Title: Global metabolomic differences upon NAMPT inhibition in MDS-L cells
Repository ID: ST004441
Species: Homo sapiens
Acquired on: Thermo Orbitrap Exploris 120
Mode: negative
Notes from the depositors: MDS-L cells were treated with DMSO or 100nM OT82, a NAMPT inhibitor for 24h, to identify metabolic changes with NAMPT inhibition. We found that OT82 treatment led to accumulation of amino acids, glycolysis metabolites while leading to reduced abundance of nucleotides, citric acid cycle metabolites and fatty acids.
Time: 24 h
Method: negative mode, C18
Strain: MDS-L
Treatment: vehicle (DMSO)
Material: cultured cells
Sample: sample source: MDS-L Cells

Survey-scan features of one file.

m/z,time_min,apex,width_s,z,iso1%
426.022,0.55,5.6e5,4,-,-
270.932,0.56,5.3e5,1,-,-
191.020,0.56,5.3e5,2,-,-
305.069,0.56,2.0e6,5,2,24
196.895,0.56,4.8e6,4,-,-
174.947,0.56,5.2e5,1,-,-
158.925,0.57,6.2e5,1,-,-
98.974,0.57,5.6e5,1,-,-
134.895,0.58,3.0e6,3,-,-
303.083,0.59,4.4e6,3,1,11
320.062,0.59,2.3e6,3,1,11
402.995,0.59,1.6e6,5,1,10
482.961,0.59,1.4e6,3,-,-
285.073,0.59,1.2e6,3,-,-
611.145,0.59,1.1e6,5,1,27
401.060,0.59,1.1e6,3,1,10
302.052,0.59,1.0e6,3,1,13
136.892,0.59,8.6e5,3,-,-
197.895,0.59,6.3e5,2,-,-
338.989,0.59,4.1e5,4,-,-
402.011,0.59,4.3e5,4,-,-
606.075,0.60,9.6e5,6,1,18
306.077,0.60,8.5e5,1,-,-
140.012,0.60,6.5e5,1,-,-
289.033,0.60,6.0e5,4,-,-
481.977,0.60,4.7e5,3,-,-
96.960,0.61,6.3e6,3,-,-
184.986,0.61,8.2e5,4,-,-
158.925,0.61,3.1e6,2,-,-
366.960,0.61,8.7e5,4,-,-
259.022,0.61,4.5e5,5,-,-
565.048,0.61,1.4e6,6,-,-
168.991,0.61,8.3e5,4,-,-
442.017,0.61,6.9e5,3,-,-
447.818,0.61,4.9e5,4,-,-
145.014,0.61,4.6e5,3,-,-
488.877,0.62,1.4e6,4,-,-
586.854,0.62,7.2e5,3,-,-
319.044,0.62,4.5e5,4,-,-
684.831,0.62,4.0e5,3,-,-
521.984,0.62,7.7e5,3,-,-
510.859,0.62,7.6e5,5,-,-
769.920,0.62,5.1e5,2,-,-
292.923,0.63,2.8e7,4,1,1
390.900,0.63,4.1e6,4,-,-
505.989,0.63,2.2e6,2,1,12
573.967,0.63,1.2e6,3,-,-
671.944,0.63,7.3e5,2,-,-
237.989,0.63,5.8e5,3,-,-
96.970,0.63,2.4e8,4,1,0
194.946,0.63,1.2e8,4,1,0
176.936,0.63,9.4e7,4,1,0
78.959,0.63,3.0e7,4,-,-
171.006,0.63,1.8e7,4,1,4
174.041,0.63,1.6e7,4,1,6
133.014,0.63,1.5e7,4,1,5
146.046,0.63,7.2e6,4,-,-
268.983,0.63,5.6e6,4,1,4
158.925,0.63,4.3e6,1,-,-
147.030,0.63,3.0e6,4,1,7
475.990,0.63,2.0e6,2,-,-
624.801,0.63,1.4e6,3,-,-
428.847,0.63,1.2e6,2,-,-
378.013,0.63,1.1e6,2,-,-
244.023,0.63,1.1e6,2,-,-
140.012,0.63,9.6e5,2,-,-
168.043,0.63,9.5e5,3,-,-
412.870,0.63,8.6e5,2,-,-
115.004,0.63,8.5e5,4,-,-
218.035,0.63,6.8e5,2,-,-
88.988,0.63,6.5e5,3,-,-
117.019,0.63,5.4e5,4,-,-
132.030,0.63,4.5e5,3,-,-
132.946,0.64,4.9e7,3,-,-
134.943,0.64,1.8e7,3,-,-
191.020,0.64,6.9e6,3,1,6
188.056,0.64,4.1e6,4,1,9
280.036,0.64,1.4e6,2,-,-
206.870,0.64,1.1e6,1,-,-
330.871,0.64,1.0e6,1,-,-
128.035,0.64,5.1e5,4,-,-
216.928,0.64,1.4e7,1,-,-
314.905,0.64,8.6e6,1,-,-
198.918,0.64,5.2e6,1,-,-
163.840,0.64,8.2e5,2,-,-
154.928,0.65,2.1e7,1,-,-
212.887,0.65,1.1e7,1,-,-
214.884,0.65,7.7e6,1,-,-
156.925,0.65,7.3e6,1,-,-
217.030,0.65,3.1e6,3,-,-
332.846,0.65,2.4e6,1,-,-
136.918,0.65,1.8e6,1,-,-
392.801,0.65,1.3e6,1,-,-
390.804,0.65,1.2e6,1,-,-
165.837,0.65,1.1e6,1,-,-
164.840,0.65,8.6e5,2,-,-
162.842,0.65,7.4e5,2,-,-
250.860,0.65,6.4e5,1,-,-
216.036,0.65,6.3e5,3,-,-
272.843,0.65,4.5e6,1,-,-
270.846,0.65,4.2e6,1,-,-
330.801,0.65,3.4e6,1,-,-
328.804,0.65,3.1e6,1,-,-
388.760,0.65,2.6e6,1,-,-
274.840,0.65,1.4e6,1,-,-
499.676,0.65,5.7e5,1,-,-
616.593,0.65,5.6e5,1,-,-
556.637,0.65,5.0e5,1,-,-
446.718,0.65,5.0e5,1,-,-
557.635,0.65,4.9e5,1,-,-
448.715,0.65,4.9e5,1,-,-
615.594,0.65,4.3e5,1,-,-
444.674,0.65,4.3e6,1,-,-
234.869,0.65,2.8e6,2,-,-
470.697,0.65,1.9e6,1,-,-
586.615,0.65,1.8e6,1,-,-
390.757,0.65,1.8e6,1,-,-
528.656,0.65,1.8e6,1,-,-
388.712,0.65,1.8e6,1,-,-
506.627,0.65,1.7e6,1,-,-
644.573,0.65,1.7e6,1,-,-
584.618,0.65,1.7e6,1,1,37
526.659,0.65,1.7e6,1,-,-
386.763,0.65,1.5e6,1,-,-
440.680,0.65,1.4e6,1,-,-
702.532,0.65,1.4e6,1,-,-
646.570,0.65,1.3e6,1,-,-
412.739,0.65,1.2e6,1,-,-
642.576,0.65,1.1e6,1,-,-
704.529,0.65,1.1e6,1,-,-
588.612,0.65,1.1e6,1,-,-
544.623,0.65,1.0e6,1,-,-
603.581,0.65,9.5e5,1,1,62
574.602,0.65,8.8e5,1,-,-
514.646,0.65,8.7e5,1,-,-
516.643,0.65,8.6e5,1,-,-
760.490,0.65,8.4e5,1,-,-
506.674,0.65,7.8e5,1,-,-
818.449,0.65,7.8e5,1,-,-
660.542,0.65,7.8e5,1,-,-
504.677,0.65,7.7e5,1,-,-
486.664,0.65,7.6e5,1,-,-
700.535,0.65,7.2e5,1,-,-
545.622,0.65,7.0e5,1,-,-
530.653,0.65,6.9e5,1,-,-
633.559,0.65,6.7e5,1,-,-
630.562,0.65,6.7e5,1,-,-
485.666,0.65,6.5e5,1,-,-
601.584,0.65,6.5e5,1,-,-
524.662,0.65,6.2e5,1,-,-
439.721,0.65,6.0e5,1,-,-
582.621,0.65,5.9e5,1,-,-
392.753,0.65,5.6e5,1,-,-
718.502,0.65,5.4e5,1,-,-
576.598,0.65,5.3e5,1,-,-
719.499,0.65,5.3e5,1,-,-
706.526,0.65,5.2e5,1,-,-
508.671,0.65,5.0e5,1,-,-
764.484,0.65,4.9e5,1,-,-
590.608,0.65,4.9e5,1,-,-
778.456,0.65,4.8e5,1,-,-
776.461,0.65,4.4e5,1,-,-
822.443,0.65,4.0e5,1,-,-
92.928,0.66,1.2e8,2,-,-
94.925,0.66,7.6e7,2,-,-
268.801,0.66,3.4e7,2,-,-
270.798,0.66,2.2e7,2,-,-
266.804,0.66,2.0e7,2,-,-
96.922,0.66,1.3e7,2,-,-
152.884,0.66,1.1e7,2,-,-
150.887,0.66,1.1e7,2,-,-
210.842,0.66,9.2e6,2,-,-
326.760,0.66,8.4e6,1,-,-
208.845,0.66,7.6e6,2,-,-
272.795,0.66,7.1e6,2,-,-
328.757,0.66,6.2e6,1,-,-
502.633,0.66,5.3e6,1,1,18
212.839,0.66,5.0e6,2,-,-
560.591,0.66,4.5e6,1,-,-
324.763,0.66,4.2e6,1,-,-
562.588,0.66,3.9e6,1,-,-
500.636,0.66,3.7e6,1,-,-
442.677,0.66,3.5e6,1,-,-
386.715,0.66,3.5e6,1,-,-
154.881,0.66,3.5e6,2,-,-
384.718,0.66,3.5e6,1,-,-
558.594,0.66,3.3e6,1,-,-
446.671,0.66,3.0e6,1,-,-
330.754,0.66,2.8e6,1,-,-
796.420,0.66,2.7e6,1,-,-
794.423,0.66,2.7e6,1,-,-
468.700,0.66,2.3e6,1,-,-
564.585,0.66,2.3e6,1,-,-
620.547,0.66,2.3e6,1,-,-
410.742,0.66,2.1e6,1,-,-
618.550,0.66,2.0e6,1,-,-
352.783,0.66,2.0e6,2,-,-
792.425,0.66,1.9e6,1,-,-
236.866,0.66,1.9e6,2,-,-
292.827,0.66,1.8e6,2,-,-
